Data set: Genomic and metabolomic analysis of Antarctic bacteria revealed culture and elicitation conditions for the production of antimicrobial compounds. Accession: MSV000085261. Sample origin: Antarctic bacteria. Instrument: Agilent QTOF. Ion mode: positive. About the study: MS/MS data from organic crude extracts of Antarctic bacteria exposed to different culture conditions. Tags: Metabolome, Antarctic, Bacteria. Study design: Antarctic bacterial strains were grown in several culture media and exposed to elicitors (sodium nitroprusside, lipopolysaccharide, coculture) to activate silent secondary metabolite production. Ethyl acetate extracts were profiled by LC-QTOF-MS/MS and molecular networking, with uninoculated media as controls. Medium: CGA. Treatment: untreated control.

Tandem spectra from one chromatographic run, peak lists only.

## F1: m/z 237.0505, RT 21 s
56.9426:24 60.0806:10 62.9807:100 88.9759:6 104.9895:75 119.0674:28 163.0128:44 176.0663:7

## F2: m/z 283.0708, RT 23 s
192.0530:2 219.0745:15 219.8529:1 220.0747:2 283.0726:100

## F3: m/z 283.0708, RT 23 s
111.0439:8 192.0583:10 219.0721:47 221.0732:10 222.1120:4 283.0698:100

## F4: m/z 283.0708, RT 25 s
154.9485:1 219.0719:15 219.9121:1 220.0726:5 241.7593:2 255.0064:2 283.0717:100

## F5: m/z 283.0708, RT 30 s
111.0897:4 166.0175:2 182.9906:4 193.0257:7 196.0010:8 218.2541:2 219.0771:21 225.1048:7 240.0806:1 240.7661:2 240.8656:4 265.0693:2 266.0506:3 267.7170:4 283.0714:100

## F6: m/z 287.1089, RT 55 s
69.9942:12 127.0356:7 128.0388:10 130.9977:14 138.0702:8 158.0350:8 183.0616:38 184.0631:7 186.1009:2 203.0800:5 258.0977:9 268.9739:6 269.1073:9 287.1120:100

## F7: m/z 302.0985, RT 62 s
112.9896:100 115.0020:10 130.0288:7 182.0214:3 212.0312:16

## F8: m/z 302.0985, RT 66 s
192.0135:45 198.0342:95 259.0035:100

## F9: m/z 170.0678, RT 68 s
57.0756:7 65.0104:10 69.0311:35 70.0333:30 86.0073:24 86.0303:40 96.0355:9 98.0145:17 126.0042:34 127.0506:17 130.0343:29 135.0790:6 142.0422:9 143.0413:6 144.0462:100 145.0361:18 146.0320:25 153.0284:36

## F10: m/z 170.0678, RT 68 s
66.0103:9 69.0273:22 71.0075:11 86.0287:100 91.0240:34 97.0071:9 98.0174:13 103.0224:20 116.0182:9 117.0336:26 127.0001:13 128.0269:11 132.0143:9 142.0431:11 143.0375:21 144.0447:75 145.0511:24 153.0282:9

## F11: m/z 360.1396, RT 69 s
171.0587:100 172.0605:9 212.0646:3 360.1377:45

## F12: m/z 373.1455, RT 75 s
86.0971:3 127.0373:5 166.0458:5 183.0579:4 195.0590:2 213.0726:18 214.0730:1 215.1077:3 230.0944:4 241.0129:1 251.1041:2 269.0970:22 269.8201:3 270.0995:11 271.1058:9 286.1040:6 355.1204:5 373.1457:100

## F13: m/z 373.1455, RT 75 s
75.0418:72 86.0995:65 108.0494:63 144.0772:16 159.1049:24 162.0509:23 191.0301:100 212.9949:58 215.1133:55 266.0590:5

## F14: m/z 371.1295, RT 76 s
75.0456:22 84.0777:100 183.0616:64 196.0655:24 224.0960:99 224.1344:3 281.0446:25

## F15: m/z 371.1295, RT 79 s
126.9966:7 130.0271:8 139.0108:6 164.8862:16 181.0105:11 183.0215:4 195.0290:3 195.0678:5 213.0383:71 214.0361:18 250.9950:4 267.0506:100 268.0508:20 274.0337:11 299.1429:3 300.0125:10 330.0588:4

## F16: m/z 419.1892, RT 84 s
69.0302:9 143.0679:100 144.0686:11 211.0965:7 229.1037:15

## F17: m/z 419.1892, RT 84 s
57.0310:13 69.0301:100 87.0414:29 88.0448:3 143.0676:23 219.9610:4 404.1913:3

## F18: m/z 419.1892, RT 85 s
143.0679:100 185.0776:8 229.1067:18 362.9795:4

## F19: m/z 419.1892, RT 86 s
57.0315:26 68.0482:8 69.0336:100 87.0439:16 97.0616:4 100.0702:8 116.0464:12 132.0819:9 143.0712:10 150.0783:15 242.1219:3 372.1156:4

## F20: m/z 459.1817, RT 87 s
86.0961:4 115.0442:2 136.0823:1 184.0639:2 190.0557:2 195.0565:2 200.2079:2 213.0785:4 243.0688:5 267.1080:2 269.0991:22 299.1061:6 300.1162:3 307.1960:1 351.1288:2 355.1366:12 356.1324:2 459.1848:100

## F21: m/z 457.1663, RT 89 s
109.0302:45 125.0181:36 127.0371:25 139.0755:21 144.0776:14 183.0586:56 184.0626:20 195.0610:35 196.0607:15 211.0594:72 212.0567:21 213.0758:37 260.1274:14 269.0954:100 272.1373:12 282.1003:18 297.0863:11 355.1329:45

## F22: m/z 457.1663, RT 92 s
59.9792:1 213.0704:3 299.1071:4 309.1310:1 355.1304:3 360.6908:1 380.0954:2 384.1225:2 457.1685:100

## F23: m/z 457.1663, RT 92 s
155.0701:2 173.1260:3 213.0645:13 213.7976:1 214.0718:2 267.0813:13 299.1047:12 300.1084:1 346.0475:5 353.1218:12 354.1150:2 354.1423:8 355.1309:12 375.1888:3 385.1935:2 440.1993:1 444.1835:3 457.1651:100

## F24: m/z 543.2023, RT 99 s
269.0956:1 281.0941:1 297.0929:1 355.1380:1 441.1653:1 543.2051:100

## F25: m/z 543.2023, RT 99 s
125.0191:16 183.0622:30 195.0616:100 196.0636:8 211.0576:46 212.0587:8 213.0739:9 269.0981:80 270.1033:16 281.0989:52 282.1055:12 297.0923:56 299.1103:16 355.1371:65 356.1376:15 383.1289:18 441.1719:20 543.2001:8

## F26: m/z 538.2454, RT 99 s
69.0333:28 85.0279:7 143.0693:100 144.0741:8 155.0689:12 171.0643:12 211.0939:6 229.1046:4 257.0993:7 333.1484:3 343.1374:5 419.1883:19 420.1905:4 437.1997:6 503.2101:51 504.2142:19 505.2170:6 538.2496:50

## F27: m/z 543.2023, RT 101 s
211.0557:4 281.0928:2 369.1004:1 441.1869:2 453.2905:3 543.2038:100

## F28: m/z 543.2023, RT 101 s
159.1058:22 181.0446:42 195.0671:69 196.0609:22 211.0528:33 213.0654:100 269.1001:69 281.0968:25 285.0918:37 297.0940:64 298.0904:41 299.1148:59 308.3107:30 353.1244:85 355.1268:83 355.1548:64 441.1585:31 543.2047:42

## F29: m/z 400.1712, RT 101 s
173.0772:1 211.0928:13 212.0663:1 212.0984:2 213.0099:1 236.9992:1 400.1732:100

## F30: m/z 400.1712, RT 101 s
211.0935:100 212.0723:6 212.0936:9 400.1721:61

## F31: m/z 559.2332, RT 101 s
117.8933:4 203.2525:3 229.1550:8 347.1191:4 456.1779:4 518.2678:2 542.1306:7 556.1210:2 559.2304:100

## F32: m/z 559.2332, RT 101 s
89.0583:15 98.0287:4 103.0733:17 131.0251:13 299.1208:3 314.1347:2 355.1309:5 369.1456:6 385.1528:7 399.1569:10 544.2232:3 559.2322:100

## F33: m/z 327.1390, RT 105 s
186.1280:10 223.0955:12 265.1679:11 275.9096:7 281.1155:19 287.1256:8 309.1325:9 309.2177:6 310.1422:7 327.1385:100

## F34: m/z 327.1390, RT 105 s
97.0627:14 112.0738:16 116.0684:10 172.0807:17 192.0979:13 206.0640:7 212.0967:14 213.0739:27 223.0976:7 224.0920:22 230.9101:11 240.9980:10 268.1161:47 269.1569:10 274.1838:15 283.1018:15 298.1326:100 299.1292:21

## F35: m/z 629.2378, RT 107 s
195.0594:1 355.1324:1 383.1352:1 441.1686:1 527.2223:1 629.2435:100

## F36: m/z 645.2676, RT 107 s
269.2585:1 299.1045:1 355.1272:1 385.1399:1 391.1426:2 392.2831:1 400.1104:1 441.1871:1 457.1477:1 485.1306:1 527.1960:1 541.2147:1 542.2097:1 645.2703:100

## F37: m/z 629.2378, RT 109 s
69.0326:5 195.0580:2 213.0704:3 299.1047:3 353.1227:3 439.1494:4 626.4316:1 629.2386:100

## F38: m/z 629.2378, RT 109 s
195.0620:45 196.0755:13 201.9887:17 213.0736:24 267.0813:56 281.1000:100 282.0993:13 299.1118:39 353.1189:60 354.1339:14 355.1431:22 367.1316:16 385.1422:59 439.1534:34 440.1568:22 471.1837:26 526.2049:15 629.2349:27

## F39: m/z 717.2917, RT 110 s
56.9612:1 140.0648:2 195.0648:1 269.0903:1 281.0976:1 299.1037:1 355.1355:1 356.1404:1 367.1310:1 376.2353:1 385.1437:1 441.1731:1 471.1773:2 472.1767:1 527.2095:1 530.1270:1 613.2404:2 717.2968:100

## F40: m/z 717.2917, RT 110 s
195.0622:20 213.0779:13 269.0992:47 281.0981:47 282.0956:13 299.1133:20 355.1331:60 356.1366:18 367.1402:23 368.1364:14 385.1458:40 441.1732:57 442.1843:18 471.1883:17 472.1806:13 527.2040:36 557.2267:10 717.2932:100

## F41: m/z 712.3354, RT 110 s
69.0328:3 143.0725:40 144.0731:9 185.0785:3 229.1097:9 241.1078:8 277.1378:4 315.1360:3 419.1945:4 573.2798:6 591.2690:7 677.2988:34 678.2913:15 678.3177:8 695.3023:12 696.3329:4 697.3339:3 712.3385:100

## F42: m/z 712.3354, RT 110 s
69.0332:31 143.0704:100 144.0751:18 155.0717:35 173.0765:9 211.0961:22 229.1062:34 241.1061:12 259.1197:13 315.1435:9 345.1535:15 363.1603:13 401.1778:8 431.1892:10 556.2363:5 675.9785:8 677.2932:20 678.3057:9

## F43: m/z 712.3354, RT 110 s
69.0335:100 70.0370:5 87.0445:5 89.0560:4 143.0693:35 144.0723:16 155.0696:26 156.0753:4 173.0783:7 174.0850:4 185.0786:4 211.0952:9 229.1077:3 419.1041:3

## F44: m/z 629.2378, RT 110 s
67.9063:1 213.0717:1 235.0585:1 289.1609:2 353.1151:1 437.9181:1 439.1428:1 525.1865:1 629.2405:100

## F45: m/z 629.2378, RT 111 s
133.0858:1 161.1201:1 195.0703:2 267.0792:5 281.0931:1 299.1049:2 353.1202:4 355.1442:1 367.1336:3 385.1408:2 439.1532:5 440.1641:1 441.1295:1 471.1721:2 472.1756:1 525.1761:2 525.1943:2 629.2402:100

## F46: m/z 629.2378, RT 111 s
181.0442:9 195.0621:82 213.0764:32 214.0910:10 267.0811:56 281.0958:100 299.1078:53 300.1043:11 347.1170:13 353.1164:59 354.1172:33 355.1395:10 385.1469:39 439.1563:25 440.1584:19 471.1786:23 525.1993:22 629.2385:18

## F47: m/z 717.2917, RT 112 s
269.0947:4 281.2076:1 714.9151:1 717.2938:100

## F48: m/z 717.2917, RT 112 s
213.0703:19 269.0991:24 270.1010:25 281.1043:40 282.1018:17 299.1072:32 355.1420:36 385.1424:100 385.1626:42 441.1701:68 471.1880:51 527.1999:62 528.2094:26 529.2219:18 613.2439:51 615.2425:16 643.2750:21 717.2935:94

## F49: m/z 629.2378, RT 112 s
180.9437:5 257.1404:10 300.1105:5 439.1564:7 441.1737:8 499.2873:6 517.2325:3 559.2560:7 568.2476:6 578.3240:5 613.1158:7 629.2354:100

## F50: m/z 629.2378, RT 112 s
79.0521:14 171.1357:18 190.0851:10 210.0686:20 277.1060:16 297.2820:10 353.1170:15 405.2108:27 451.2243:12 453.2386:11 459.2802:12 472.1743:12 528.2029:11 539.3176:21 611.3519:13 612.1844:10 613.3542:10 629.2426:100

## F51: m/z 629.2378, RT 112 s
70.0632:39 86.0984:24 97.0649:22 195.0630:30 213.0719:40 269.0990:78 280.0833:24 281.1033:100 292.1315:23 299.1081:27 353.1192:42 355.1385:98 367.1288:26 385.1459:31 439.1458:38 441.1799:38 525.1861:28 527.2060:49

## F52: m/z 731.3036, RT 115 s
155.0659:5 269.0906:4 301.2337:5 319.1453:4 355.1358:6 401.0990:3 433.1331:5 441.1587:4 511.3569:5 517.5266:4 518.1663:8 596.9973:3 648.4052:5 660.1581:3 675.6819:7 686.3284:8 715.2323:4 731.3008:100

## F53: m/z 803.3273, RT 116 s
101.0125:1 213.0697:2 281.1024:1 355.1263:1 364.9591:1 441.1664:1 442.1830:1 453.1649:1 557.2229:1 613.2346:1 614.2454:1 643.2462:1 644.2383:2 783.8578:1 803.3349:100

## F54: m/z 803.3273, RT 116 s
195.0609:10 213.0791:10 269.0958:8 281.0973:22 355.1304:14 367.1398:20 385.1461:10 441.1715:21 471.1815:27 527.2032:24 528.2047:9 557.2159:10 558.2221:7 613.2391:18 643.2463:16 699.2853:9 700.2898:7 803.3321:100

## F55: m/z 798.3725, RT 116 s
69.0302:9 70.0344:8 143.0689:19 155.0671:8 185.0830:3 229.1047:8 248.1186:4 431.1952:8 487.2093:3 505.2157:3 506.2177:7 679.3179:8 763.3287:24 764.3382:7 781.3318:8 781.3682:6 781.6503:3 798.3735:100

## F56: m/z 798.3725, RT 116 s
87.0416:9 143.0709:100 144.0704:32 155.0695:18 211.1003:12 229.1013:23 241.1058:16 259.1176:10 315.1440:7 333.1525:10 419.1902:8 517.2143:9 591.2604:8 659.2861:9 763.3301:18 764.3365:8 764.3601:7 798.3679:11

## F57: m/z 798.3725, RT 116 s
69.0331:100 87.0435:13 143.0706:26 155.0705:47 156.0716:7 173.0816:5 211.0950:13 229.1036:6 241.1019:5 479.4207:3

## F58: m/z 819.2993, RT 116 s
619.3812:8 703.2925:2 706.6036:1 813.6896:1 816.1688:3 819.3014:100

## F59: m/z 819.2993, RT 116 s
159.1096:3 185.1256:5 233.1122:12 297.1758:3 359.1693:6 407.1265:16 565.3082:2 625.6874:4 629.2126:4 715.2330:4 731.1418:4 760.1486:3 783.1375:2 797.8313:6 819.3050:100

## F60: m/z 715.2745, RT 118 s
282.3132:2 329.2804:3 353.1177:3 385.1323:4 385.2016:1 409.1640:1 444.9406:2 464.2856:2 471.1879:1 528.2139:3 611.2309:1 619.1414:8 630.1121:3 669.1977:2 701.8552:2 712.7113:2 715.2768:100

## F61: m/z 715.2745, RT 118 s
59.0469:3 129.1046:2 147.1086:2 299.0975:13 311.3008:9 329.1566:1 330.2939:7 367.1322:5 383.1320:2 390.3946:3 453.1643:10 471.1804:2 525.2166:3 558.2092:2 570.9602:1 597.1631:7 705.1230:5 715.2761:100

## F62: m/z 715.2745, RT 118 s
99.0414:30 195.0574:36 213.0670:46 281.1010:100 282.0987:35 299.1004:47 355.1423:63 409.1566:47 439.1489:66 440.1705:34 525.1879:72 526.1898:71 537.2819:31 584.1435:45 611.2244:37 643.1568:89 658.1511:34 715.2714:41

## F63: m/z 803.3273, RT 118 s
269.0922:5 409.1498:3 527.2075:3 787.4907:1 801.6136:2 803.3214:100

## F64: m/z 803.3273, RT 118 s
140.0620:10 281.0888:4 355.1418:5 517.6594:2 527.2075:2 613.2378:3 681.0372:3 700.2971:4 706.1151:2 759.0444:5 769.1911:1 769.6893:20 803.3334:100

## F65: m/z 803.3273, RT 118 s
127.0319:14 140.0664:13 168.0669:12 180.0568:10 269.0974:11 278.0822:10 281.0909:25 355.1282:9 356.1318:24 367.1304:12 368.1281:21 440.1506:9 441.1634:48 471.1730:9 472.2065:11 527.2111:33 558.2163:11 803.3270:100

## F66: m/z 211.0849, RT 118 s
83.0812:21 113.0935:16 121.0967:8 123.0817:9 154.8405:5 211.0835:100

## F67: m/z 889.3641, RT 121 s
208.0901:1 441.1545:1 471.1726:1 527.1926:1 615.2238:1 729.3041:1 875.8073:1 886.3844:1 889.3696:100

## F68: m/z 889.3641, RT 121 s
281.0876:1 282.0907:1 355.1133:1 367.1040:1 367.1569:1 441.1545:2 613.2319:1 644.2425:1 656.1243:1 785.3195:1 887.6166:1 889.3707:100

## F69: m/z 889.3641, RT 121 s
281.0875:13 367.1216:5 385.1334:7 442.1519:5 471.1665:10 472.1784:4 527.1977:9 528.2258:5 539.1933:9 557.2040:8 613.2363:6 643.2477:4 699.2721:7 700.2829:7 729.2807:9 785.3193:7 786.3105:7 889.3705:100

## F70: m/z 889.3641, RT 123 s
315.2943:11 623.2591:6 730.2718:2 889.3619:100

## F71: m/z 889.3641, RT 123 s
140.0649:20 411.1642:3 441.1779:8 476.5015:4 499.2057:4 528.2159:8 528.3289:3 556.2381:9 614.5089:4 789.2743:2 823.3648:2 855.3697:2 860.6381:13 864.4741:3 883.7665:2 883.8488:5 889.3662:100

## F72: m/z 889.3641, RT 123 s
109.0968:13 160.0291:15 175.0775:27 183.0603:14 214.0624:14 269.0924:23 355.1273:15 441.1560:36 527.2114:22 551.4843:19 558.2149:19 613.2381:29 662.9117:17 699.2941:30 700.2827:12 771.1953:21 883.1506:23 889.3517:100

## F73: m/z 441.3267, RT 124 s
70.0597:13 88.0728:18 126.0503:35 192.9460:11 254.1486:9 277.2067:10 298.2661:34 325.2625:13 367.1613:16 378.2137:9 379.2913:67 380.2877:30 409.2997:100 410.3030:37 410.3266:14 411.2933:19 423.3075:9 441.3203:21

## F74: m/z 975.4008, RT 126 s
73.1046:1 313.9749:1 353.9200:1 385.1402:1 471.1799:1 476.2983:2 699.2734:2 975.4058:100
